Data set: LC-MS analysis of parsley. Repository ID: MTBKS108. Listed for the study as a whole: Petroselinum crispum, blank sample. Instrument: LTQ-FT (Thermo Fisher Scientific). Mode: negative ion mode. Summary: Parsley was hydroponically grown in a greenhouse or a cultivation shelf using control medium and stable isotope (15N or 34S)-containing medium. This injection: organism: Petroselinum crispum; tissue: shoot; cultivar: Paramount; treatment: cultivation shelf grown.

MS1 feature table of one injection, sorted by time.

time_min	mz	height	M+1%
39.04	811.193	6.0e4	-
39.04	434.211	5.2e4	-
39.04	483.181	3.8e4	-
39.04	857.205	3.7e4	-
39.04	393.177	3.6e4	-
39.04	715.298	1.5e4	-
39.11	679.151	4.0e4	-
39.11	469.193	2.3e4	-
39.11	957.418	2.3e4	-
39.18	819.348	9.8e4	-
39.18	995.454	4.6e4	-
39.18	667.280	4.5e4	-
39.18	379.125	3.8e4	-
39.18	335.135	3.7e4	-
39.18	537.221	3.1e4	-
39.18	373.149	2.3e4	-
39.18	843.403	1.5e4	-
39.18	699.249	1.4e4	-
39.23	643.243	9.1e4	29
39.23	541.250	8.2e4	-
39.23	277.129	5.9e4	-
39.23	655.245	5.2e4	-
39.23	289.129	3.2e4	-
39.23	609.278	2.7e4	-
39.23	323.134	2.5e4	-
39.23	679.282	2.2e4	-
39.23	785.343	1.9e4	-
39.23	565.247	1.4e4	-
39.23	387.166	1.4e4	-
39.29	379.197	1.3e5	17
39.29	517.138	1.3e5	26
39.29	681.166	6.6e4	-
39.29	783.330	5.4e4	-
39.29	321.155	4.7e4	-
39.29	338.088	4.2e4	-
39.29	333.119	2.8e4	-
39.29	563.235	2.6e4	-
39.35	401.072	6.5e4	-
39.35	377.182	5.9e4	17
39.35	357.083	2.5e4	-
